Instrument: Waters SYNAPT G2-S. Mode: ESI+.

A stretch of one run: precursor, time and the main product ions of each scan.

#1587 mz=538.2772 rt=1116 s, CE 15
521.270 : 568
502.254 : 588
494.771 : 666
470.764 : 509
440.682 : 509
432.330 : 999
430.855 : 509
419.764 : 666
413.249 : 627
377.245 : 666
359.238 : 627
358.808 : 842
348.986 : 901
280.309 : 764
275.050 : 548
251.856 : 627
169.097 : 842
148.003 : 823

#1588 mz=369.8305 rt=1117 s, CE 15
353.873 : 599
344.853 : 460
305.789 : 659
302.896 : 420
296.928 : 519
291.750 : 579
283.842 : 480
277.807 : 420
274.909 : 639
260.787 : 440
249.836 : 458
249.826 : 999
248.930 : 719
236.841 : 500
236.020 : 559
227.791 : 480
172.017 : 739
101.059 : 739

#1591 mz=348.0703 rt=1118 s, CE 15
303.791 : 141
302.825 : 160
289.795 : 165
288.066 : 151
274.841 : 278
272.853 : 170
252.173 : 415
249.836 : 155
249.812 : 151
248.808 : 170
220.832 : 132
204.836 : 818
204.830 : 189
189.871 : 132
186.856 : 141
181.030 : 160
176.912 : 188
136.062 : 999

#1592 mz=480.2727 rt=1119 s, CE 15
462.256 : 583
420.117 : 583
393.778 : 624
380.724 : 583
378.783 : 603
367.930 : 583
365.844 : 666
347.864 : 645
337.247 : 756
336.766 : 999
296.827 : 812
273.853 : 770
237.161 : 770
200.001 : 791
177.034 : 541
166.062 : 853
162.938 : 603
142.062 : 708

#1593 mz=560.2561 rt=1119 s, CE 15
560.257 : 999
536.448 : 106
517.235 : 126
473.743 : 92
395.784 : 92
382.711 : 82
380.773 : 82
367.738 : 75
355.800 : 72
340.859 : 102
318.802 : 75
309.795 : 102
290.866 : 68
289.222 : 85
280.831 : 174
260.851 : 85
220.096 : 116
172.959 : 68

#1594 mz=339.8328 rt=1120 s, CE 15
319.834 : 555
297.833 : 638
281.814 : 583
276.832 : 472
274.797 : 999
270.916 : 500
265.831 : 888
264.803 : 749
262.781 : 444
234.834 : 916
230.883 : 555
220.881 : 578
192.874 : 638
190.836 : 547
180.943 : 749
178.827 : 527
162.933 : 611
131.908 : 495

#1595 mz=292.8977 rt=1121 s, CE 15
276.898 : 333
275.839 : 296
275.034 : 500
266.076 : 721
234.842 : 999
230.069 : 629
210.883 : 407
209.890 : 296
209.869 : 296
204.887 : 278
187.872 : 370
182.866 : 407
142.966 : 259
135.045 : 259
132.903 : 407
110.075 : 462

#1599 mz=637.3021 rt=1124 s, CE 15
620.649 : 488
598.722 : 511
580.714 : 710
574.909 : 955
571.223 : 777
554.708 : 511
545.011 : 688
530.616 : 533
525.169 : 466
489.921 : 777
426.719 : 533
347.138 : 666
295.802 : 688
252.056 : 644
225.101 : 999
176.088 : 488
162.050 : 599
150.920 : 555

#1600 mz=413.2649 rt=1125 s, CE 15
413.265 : 999
370.997 : 758
358.771 : 947
357.815 : 355
355.765 : 663
338.727 : 320
320.259 : 343
280.981 : 403
279.774 : 355
276.825 : 367
266.014 : 474
263.810 : 496
259.849 : 450
253.045 : 568
250.819 : 474
205.826 : 343
204.182 : 426
185.936 : 734

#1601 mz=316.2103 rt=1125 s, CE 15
288.844 : 517
263.904 : 482
258.075 : 896
250.832 : 723
238.044 : 999
237.931 : 482
215.839 : 517
214.853 : 723
213.886 : 717
211.939 : 896
211.874 : 689
211.839 : 689
210.831 : 517
209.868 : 861
207.878 : 655
196.077 : 758
189.869 : 517
105.059 : 620

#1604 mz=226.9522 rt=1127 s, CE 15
187.884 : 535
133.902 : 418
132.905 : 465
124.320 : 999

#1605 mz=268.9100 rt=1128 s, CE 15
226.832 : 421
224.911 : 421
209.876 : 421
192.049 : 447
180.869 : 447
171.860 : 999

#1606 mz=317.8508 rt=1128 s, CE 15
280.873 : 866
262.816 : 766
261.840 : 699
259.846 : 999
255.811 : 666
241.102 : 666
236.875 : 899
235.820 : 500
231.882 : 799
215.830 : 799
214.879 : 733
195.839 : 500
194.862 : 699
191.847 : 633
181.058 : 699
131.014 : 599
128.908 : 633
118.965 : 566

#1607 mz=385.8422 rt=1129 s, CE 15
305.768 : 345
303.847 : 296
297.844 : 308
292.841 : 358
292.042 : 752
290.274 : 382
265.228 : 381
256.853 : 333
230.837 : 666
226.930 : 506
225.925 : 358
181.833 : 333
177.219 : 839
174.990 : 320
165.913 : 345
158.985 : 999
146.023 : 321
120.082 : 345

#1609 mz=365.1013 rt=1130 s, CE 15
293.272 : 892
289.842 : 999
283.041 : 518
279.868 : 392
267.843 : 446
266.904 : 518
247.814 : 589
244.817 : 696
228.841 : 446
221.274 : 428
211.835 : 392
209.871 : 428
203.049 : 464
200.801 : 446
189.866 : 589
186.928 : 500
173.868 : 535
112.992 : 678

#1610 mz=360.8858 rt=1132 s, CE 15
349.819 : 999
343.293 : 510
325.095 : 468
319.165 : 468
317.107 : 489
278.798 : 446
267.849 : 510
247.079 : 680
228.795 : 468
222.818 : 553
215.865 : 531
214.840 : 595
162.906 : 978
152.056 : 485
152.003 : 574
144.999 : 510
144.928 : 425
117.112 : 510

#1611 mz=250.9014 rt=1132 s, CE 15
184.870 : 932
162.875 : 999
113.549 : 999

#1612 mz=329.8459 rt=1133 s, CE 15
285.856 : 266
284.114 : 331
272.839 : 401
269.850 : 259
249.830 : 999
248.823 : 172
233.857 : 295
232.822 : 216
218.906 : 158
218.840 : 201
217.838 : 316
216.852 : 165
204.831 : 180
202.902 : 201
167.874 : 359
144.867 : 194
135.001 : 216
112.921 : 323

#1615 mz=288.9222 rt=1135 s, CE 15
279.194 : 560
260.788 : 634
255.848 : 560
243.128 : 607
233.091 : 536
229.874 : 999
228.881 : 439
214.878 : 463
211.271 : 390
210.879 : 414
206.896 : 707
174.879 : 585
170.914 : 366
159.026 : 366
145.906 : 414
144.869 : 585
136.880 : 512
123.053 : 926

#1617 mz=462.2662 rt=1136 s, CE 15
424.742 : 744
407.769 : 999
405.773 : 568
402.754 : 685
395.798 : 568
375.771 : 627
354.173 : 960
341.768 : 725
337.247 : 884
319.939 : 842
319.235 : 666
311.768 : 627
308.783 : 548
209.137 : 803
199.148 : 568
164.151 : 764
147.115 : 783
105.071 : 627

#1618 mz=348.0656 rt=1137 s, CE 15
329.060 : 231
313.823 : 231
290.841 : 285
289.837 : 516
265.831 : 423
251.068 : 249
250.822 : 329
249.842 : 524
248.824 : 498
228.088 : 240
216.818 : 267
213.840 : 222
204.833 : 862
202.836 : 249
156.894 : 489
148.065 : 302
136.063 : 999
136.059 : 327

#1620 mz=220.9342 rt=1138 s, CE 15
124.658 : 999
113.294 : 168
112.709 : 389
110.282 : 173

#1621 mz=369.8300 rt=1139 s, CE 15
329.814 : 751
287.856 : 999
283.853 : 500
276.896 : 592
266.836 : 751
260.848 : 500
259.106 : 500
248.859 : 500
247.789 : 660
223.125 : 796
201.884 : 478
190.837 : 500
189.982 : 614
173.870 : 569
143.908 : 705
132.986 : 660
118.916 : 751
116.931 : 478

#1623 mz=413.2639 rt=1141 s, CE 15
394.768 : 445
367.059 : 530
355.803 : 599
350.764 : 496
338.764 : 564
333.766 : 581
327.970 : 564
306.846 : 530
283.813 : 945
281.149 : 547
266.812 : 855
265.805 : 999
262.801 : 445
232.854 : 445
207.034 : 684
202.105 : 667
198.941 : 462
171.002 : 513

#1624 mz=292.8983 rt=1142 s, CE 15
259.892 : 979
239.059 : 550
235.788 : 347
227.880 : 571
223.741 : 408
207.832 : 999
192.877 : 285
190.860 : 326
133.903 : 673

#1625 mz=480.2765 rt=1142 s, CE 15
380.719 : 577
373.743 : 488
367.831 : 710
362.004 : 555
337.250 : 599
284.915 : 843
282.852 : 577
275.893 : 599
263.182 : 666
259.761 : 488
246.809 : 999
217.120 : 488
169.101 : 644
147.121 : 466
140.070 : 777
113.034 : 821
107.087 : 577
105.001 : 621

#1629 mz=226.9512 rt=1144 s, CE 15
224.780 : 970
191.601 : 428
150.913 : 999

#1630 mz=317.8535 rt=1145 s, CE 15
300.844 : 646
273.825 : 500
269.872 : 676
264.863 : 470
257.859 : 764
252.816 : 470
250.812 : 558
222.877 : 558
217.854 : 676
212.178 : 500
211.852 : 470
208.825 : 500
202.878 : 500
195.846 : 467
178.911 : 500
173.894 : 999
146.976 : 705
140.898 : 793

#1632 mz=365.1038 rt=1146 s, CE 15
348.093 : 579
328.849 : 519
310.806 : 480
304.829 : 480
302.777 : 559
300.330 : 659
280.805 : 559
278.882 : 839
277.804 : 440
273.843 : 979
272.817 : 559
270.841 : 420
236.845 : 579
229.901 : 819
212.795 : 739
203.977 : 460
185.047 : 999
141.125 : 555

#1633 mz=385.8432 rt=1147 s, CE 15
385.839 : 279
367.828 : 470
341.227 : 338
339.839 : 543
326.804 : 999
323.830 : 294
309.832 : 411
298.844 : 441
298.807 : 397
284.067 : 338
282.816 : 279
256.841 : 319
248.188 : 411
244.997 : 294
228.856 : 338
225.823 : 441
191.041 : 277
164.933 : 276

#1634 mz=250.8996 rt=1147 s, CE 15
216.762 : 647
210.108 : 277
177.564 : 277
151.660 : 999

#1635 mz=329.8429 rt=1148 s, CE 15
289.835 : 658
288.854 : 999
287.851 : 443
272.843 : 384
270.853 : 369
270.844 : 438
249.829 : 605
248.827 : 561
239.810 : 354
221.948 : 382
218.229 : 369
198.997 : 605
196.827 : 369
150.982 : 443
149.907 : 546
140.913 : 354
136.060 : 679
132.908 : 486

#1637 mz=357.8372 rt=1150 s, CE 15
306.967 : 571
305.816 : 799
298.785 : 542
268.848 : 514
267.847 : 856
266.842 : 542
254.870 : 742
254.858 : 999
235.840 : 599
225.039 : 542
206.908 : 514
203.826 : 885
201.123 : 828
187.144 : 942
167.040 : 742
152.905 : 685
145.101 : 771
129.023 : 942

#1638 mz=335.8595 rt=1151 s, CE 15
285.834 : 356
277.846 : 382
274.862 : 369
261.776 : 305
250.839 : 522
236.892 : 458
224.917 : 311
224.910 : 999
208.887 : 318
206.899 : 560
204.832 : 407
186.907 : 344
176.056 : 458
171.833 : 407
160.990 : 305
136.063 : 814
134.095 : 305
133.981 : 484

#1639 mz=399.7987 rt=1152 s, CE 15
343.807 : 352
341.843 : 352
336.862 : 337
334.924 : 396
327.789 : 440
325.802 : 337
320.753 : 999
298.795 : 323
282.812 : 337
271.034 : 762
269.951 : 455
265.794 : 411
247.796 : 367
233.083 : 777
212.884 : 367
197.995 : 308
154.908 : 381
136.064 : 323

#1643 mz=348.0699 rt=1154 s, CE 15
302.828 : 230
301.840 : 189
266.994 : 123
266.829 : 173
258.830 : 156
249.833 : 194
248.829 : 251
213.896 : 193
210.929 : 127
209.877 : 292
205.189 : 132
204.836 : 227
204.829 : 192
158.920 : 169
157.896 : 185
136.062 : 999
119.035 : 127
113.043 : 148

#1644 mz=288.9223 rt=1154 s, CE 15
254.822 : 567
250.815 : 405
230.912 : 675
227.818 : 513
215.062 : 405
212.862 : 918
210.876 : 810
209.874 : 756
205.839 : 378
202.896 : 405
196.868 : 675
193.870 : 540
189.836 : 864
159.026 : 513
136.060 : 729
134.898 : 459
132.906 : 999
128.873 : 447

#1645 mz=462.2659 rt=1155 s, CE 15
429.794 : 490
382.181 : 581
366.238 : 581
364.764 : 872
354.796 : 527
343.810 : 708
324.761 : 454
304.258 : 581
286.951 : 763
285.910 : 454
274.047 : 563
271.175 : 726
264.889 : 999
255.053 : 509
253.793 : 454
252.073 : 436
243.168 : 490
121.066 : 818

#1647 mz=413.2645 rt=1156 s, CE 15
413.267 : 620
357.804 : 586
355.800 : 810
348.818 : 999
346.834 : 655
327.809 : 482
323.215 : 465
311.802 : 758
301.138 : 500
293.826 : 568
278.833 : 627
278.761 : 431
266.805 : 482
264.799 : 964
263.817 : 689
260.754 : 568
253.002 : 482
217.108 : 482

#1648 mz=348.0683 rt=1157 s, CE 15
311.828 : 414
293.818 : 232
284.843 : 480
279.808 : 252
272.809 : 232
268.815 : 252
257.806 : 252
250.835 : 231
250.829 : 283
248.833 : 523
222.851 : 282
204.837 : 642
204.828 : 413
184.934 : 232
136.063 : 999
124.904 : 242
119.031 : 232
112.881 : 262

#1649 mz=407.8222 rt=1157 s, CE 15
367.784 : 705
353.796 : 529
353.429 : 646
350.790 : 588
331.084 : 627
330.785 : 548
328.795 : 705
326.804 : 685
325.803 : 999
316.132 : 979
280.847 : 607
278.845 : 607
274.831 : 529
273.828 : 529
264.794 : 666
246.809 : 725
205.985 : 646
156.811 : 548

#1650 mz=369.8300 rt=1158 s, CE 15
331.074 : 837
317.107 : 418
310.810 : 465
310.794 : 558
309.794 : 418
303.796 : 558
295.807 : 534
287.017 : 441
282.867 : 511
256.853 : 488
250.163 : 418
232.836 : 999
214.148 : 441
208.859 : 906
203.808 : 488
196.854 : 558
130.129 : 604
124.022 : 694

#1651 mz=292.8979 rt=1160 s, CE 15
278.831 : 410
235.941 : 431
234.826 : 461
214.854 : 538
210.884 : 999
209.874 : 999
206.902 : 743
196.073 : 999
191.109 : 615
189.125 : 871
184.885 : 435
175.977 : 461
171.859 : 640
143.882 : 589
134.050 : 487
133.065 : 922
121.077 : 615
106.066 : 461

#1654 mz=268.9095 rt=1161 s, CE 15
253.776 : 381
245.898 : 291
228.887 : 509
227.925 : 291
224.909 : 309
210.884 : 999
199.080 : 472
198.041 : 272
192.871 : 872
189.850 : 400
180.944 : 509
172.087 : 254
171.859 : 381
160.916 : 345
145.990 : 468

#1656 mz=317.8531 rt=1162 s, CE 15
290.160 : 624
272.884 : 468
257.854 : 718
256.879 : 955
251.852 : 687
239.092 : 468
236.876 : 937
234.848 : 687
233.831 : 522
232.832 : 468
221.089 : 718
214.829 : 999
206.891 : 812
200.805 : 712
196.945 : 468
153.019 : 468
123.116 : 963
118.922 : 437

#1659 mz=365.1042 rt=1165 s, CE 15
365.105 : 634
336.824 : 460
307.804 : 365
285.826 : 365
283.286 : 619
282.724 : 507
264.805 : 365
260.840 : 412
258.846 : 365
257.847 : 380
254.849 : 460
249.871 : 650
248.820 : 999
244.873 : 396
216.824 : 412
205.977 : 761
192.836 : 634
137.929 : 460

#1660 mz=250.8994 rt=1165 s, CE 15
195.909 : 592
186.883 : 666
184.939 : 592
183.077 : 592
171.857 : 999
150.176 : 814

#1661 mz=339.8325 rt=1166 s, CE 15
322.849 : 320
296.917 : 269
282.877 : 359
282.852 : 500
264.805 : 333
262.858 : 295
237.886 : 269
233.834 : 333
207.906 : 487
207.884 : 295
204.832 : 640
189.868 : 307
189.828 : 333
179.879 : 999
174.125 : 487
171.996 : 333
137.871 : 435
132.905 : 435

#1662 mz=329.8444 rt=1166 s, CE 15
289.843 : 947
288.858 : 941
287.849 : 999
272.849 : 634
271.853 : 922
270.862 : 864
270.848 : 730
269.839 : 788
250.263 : 557
249.835 : 995
241.847 : 749
234.828 : 500
218.895 : 538
171.186 : 500
167.916 : 442
141.169 : 884
134.894 : 455
132.904 : 864

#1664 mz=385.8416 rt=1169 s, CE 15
377.047 : 574
370.188 : 528
349.022 : 528
311.080 : 999
293.832 : 574
277.828 : 804
271.869 : 597
269.204 : 758
257.129 : 597
256.842 : 643
229.102 : 735
214.878 : 597
207.830 : 574
205.058 : 896
184.890 : 689
178.997 : 574
150.101 : 620
108.044 : 519

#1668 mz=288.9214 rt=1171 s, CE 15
253.904 : 377
247.858 : 279
232.889 : 360
229.890 : 393
229.875 : 536
229.867 : 284
227.883 : 311
221.854 : 279
212.891 : 295
212.874 : 360
210.871 : 999
204.826 : 262
172.864 : 491
164.970 : 311
150.918 : 311
129.879 : 360
128.063 : 295
112.901 : 262

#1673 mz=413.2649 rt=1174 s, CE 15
355.797 : 409
327.816 : 575
325.828 : 484
320.800 : 394
290.765 : 999
282.912 : 424
279.873 : 545
277.770 : 818
265.803 : 666
263.814 : 575
261.768 : 348
256.863 : 348
233.840 : 379
205.838 : 409
204.832 : 681
172.889 : 454
159.117 : 636
135.901 : 515

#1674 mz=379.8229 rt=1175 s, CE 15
363.045 : 519
347.150 : 634
339.195 : 461
336.816 : 461
315.858 : 461
304.923 : 461
289.132 : 519
273.781 : 500
272.293 : 557
269.805 : 672
264.804 : 519
260.847 : 634
253.160 : 634
245.825 : 941
243.872 : 999
188.851 : 538
153.004 : 442
112.114 : 538

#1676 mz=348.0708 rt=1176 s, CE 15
338.125 : 161
311.799 : 124
307.855 : 161
289.846 : 152
288.849 : 170
266.835 : 207
253.825 : 166
250.836 : 138
249.833 : 249
248.846 : 157
248.826 : 558
228.913 : 124
222.843 : 166
204.830 : 341
140.917 : 120
137.064 : 267
136.067 : 245
136.060 : 999

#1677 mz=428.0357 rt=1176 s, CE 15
382.269 : 500
370.771 : 751
370.753 : 572
364.800 : 500
347.811 : 554
323.836 : 501
323.826 : 641
314.857 : 679
312.052 : 500
300.758 : 679
281.846 : 559
281.837 : 999
281.308 : 733
273.870 : 519
273.858 : 643
271.846 : 930
222.241 : 500
136.061 : 876

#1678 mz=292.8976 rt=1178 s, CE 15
290.985 : 500
277.107 : 711
272.845 : 519
255.152 : 365
250.844 : 288
237.110 : 442
234.869 : 403
232.849 : 365
218.888 : 402
191.887 : 288
187.864 : 538
180.857 : 307
163.148 : 288
151.898 : 288
137.060 : 305
136.902 : 999
130.071 : 365
117.861 : 327

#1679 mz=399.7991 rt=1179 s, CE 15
357.809 : 414
347.816 : 276
338.793 : 255
338.113 : 298
320.754 : 426
313.822 : 648
308.867 : 276
298.799 : 393
283.835 : 319
276.301 : 999
272.841 : 404
234.842 : 276
218.871 : 510
206.829 : 308
204.895 : 255
204.817 : 276
191.994 : 350
176.056 : 542

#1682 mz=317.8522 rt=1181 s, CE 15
271.850 : 327
270.789 : 960
262.813 : 403
260.857 : 749
259.842 : 999
255.875 : 365
254.891 : 342
253.821 : 403
232.039 : 557
215.834 : 365
212.867 : 807
211.142 : 460
199.900 : 442
196.876 : 577
189.162 : 538
185.037 : 730
178.221 : 768
142.885 : 423

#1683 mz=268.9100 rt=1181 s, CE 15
240.897 : 326
229.890 : 446
212.867 : 632
210.918 : 652
210.879 : 879
210.870 : 365
209.877 : 612
208.900 : 386
202.890 : 285
194.224 : 285
193.865 : 326
192.933 : 408
192.870 : 999
189.871 : 612
182.900 : 306
179.903 : 285
140.958 : 734

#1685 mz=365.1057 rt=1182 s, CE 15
365.105 : 478
350.944 : 456
303.852 : 999
290.081 : 456
286.788 : 456
271.757 : 500
262.802 : 521
256.856 : 717
237.033 : 543
226.905 : 478
222.839 : 717
199.053 : 565
195.883 : 434
164.873 : 760
144.930 : 825
143.029 : 670
130.056 : 890
120.004 : 521

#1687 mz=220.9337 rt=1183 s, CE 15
161.693 : 759
135.395 : 759
134.003 : 599
129.902 : 999

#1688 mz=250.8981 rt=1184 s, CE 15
208.115 : 463
167.917 : 999
164.906 : 463
161.910 : 341
152.906 : 480
149.913 : 536
133.913 : 460
118.920 : 609
114.896 : 504

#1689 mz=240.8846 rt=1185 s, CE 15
185.737 : 624
162.916 : 946
151.924 : 707
114.187 : 999

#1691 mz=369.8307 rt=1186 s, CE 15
290.816 : 577
284.797 : 788
281.728 : 500
280.925 : 557
278.823 : 999
272.867 : 538
270.069 : 807
262.826 : 461
251.837 : 500
249.833 : 768
248.832 : 500
246.794 : 653
228.874 : 480
224.916 : 500
206.957 : 596
121.991 : 596
111.847 : 442
110.922 : 672

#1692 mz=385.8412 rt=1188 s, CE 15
348.299 : 488
329.803 : 720
323.830 : 534
322.806 : 813
300.788 : 534
298.791 : 627
297.848 : 488
284.811 : 488
277.881 : 604
272.856 : 790
256.846 : 906
250.981 : 627
250.832 : 767
242.097 : 558
236.102 : 488
212.861 : 999
136.934 : 696
105.071 : 558

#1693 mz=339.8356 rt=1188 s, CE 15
308.968 : 307
281.170 : 365
276.820 : 538
268.921 : 423
267.846 : 365
261.824 : 384
238.878 : 327
220.237 : 346
210.882 : 365
204.833 : 672
202.251 : 480
173.868 : 288
147.897 : 288
142.962 : 423
139.889 : 381
132.906 : 307
126.974 : 999
118.921 : 307

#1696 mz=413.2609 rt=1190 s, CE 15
397.834 : 306
378.745 : 360
357.798 : 466
339.795 : 413
321.801 : 386
304.669 : 306
299.820 : 373
298.807 : 466
285.823 : 400
279.843 : 293
272.840 : 280
264.800 : 466
256.839 : 599
224.910 : 306
209.798 : 306
204.828 : 346
184.965 : 999
140.959 : 280

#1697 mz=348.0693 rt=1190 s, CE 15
336.247 : 308
315.797 : 288
311.862 : 339
311.832 : 647
309.797 : 329
292.795 : 278
289.838 : 247
275.030 : 298
270.195 : 247
256.853 : 370
249.836 : 606
248.826 : 565
247.813 : 257
222.846 : 266
222.839 : 402
204.838 : 999
204.830 : 347
136.061 : 832

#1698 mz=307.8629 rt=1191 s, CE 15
285.150 : 77
268.910 : 139
259.890 : 82
252.871 : 106
250.898 : 308
227.885 : 212
225.888 : 88
210.880 : 181
210.821 : 88
209.876 : 669
209.871 : 999
207.875 : 115
192.869 : 106
186.833 : 88
174.886 : 103
173.062 : 106
171.860 : 75
100.022 : 75

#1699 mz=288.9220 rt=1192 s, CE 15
274.795 : 972
271.841 : 837
256.891 : 783
233.842 : 891
228.874 : 513
224.861 : 648
206.905 : 693
206.897 : 510
199.929 : 648
187.858 : 621
186.901 : 540
173.896 : 648
160.866 : 756
159.031 : 999
157.874 : 486
155.910 : 508
152.896 : 640
118.921 : 459

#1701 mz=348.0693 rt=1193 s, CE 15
309.798 : 470
292.842 : 343
290.132 : 460
289.808 : 284
269.841 : 539
256.968 : 470
256.841 : 284
249.836 : 578
248.825 : 799
248.815 : 300
222.848 : 372
204.830 : 786
202.900 : 313
186.925 : 500
156.891 : 294
136.062 : 999
122.015 : 459
121.007 : 313

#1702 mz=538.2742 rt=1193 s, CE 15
524.737 : 626
520.272 : 581
485.258 : 641
476.307 : 462
460.753 : 447
455.747 : 418
394.731 : 671
387.751 : 581
383.733 : 328
377.754 : 373
362.007 : 373
356.806 : 522
310.806 : 358
299.062 : 701
159.026 : 462
148.004 : 581
146.126 : 999
119.039 : 462

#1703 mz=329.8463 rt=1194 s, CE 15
313.836 : 287
300.755 : 277
288.844 : 386
287.848 : 999
286.833 : 297
269.838 : 455
267.840 : 544
251.818 : 297
250.838 : 455
250.833 : 515
249.830 : 502
249.823 : 258
248.831 : 584
244.062 : 327
235.836 : 267
226.177 : 277
218.884 : 287
135.003 : 406

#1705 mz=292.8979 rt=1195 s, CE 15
279.733 : 856
277.311 : 999
260.858 : 612
259.901 : 489
255.879 : 469
248.071 : 489
237.820 : 591
236.821 : 714
232.830 : 632
218.847 : 632
211.889 : 489
210.881 : 449
209.874 : 428
203.901 : 408
168.923 : 428
162.829 : 484
151.931 : 958
151.055 : 367
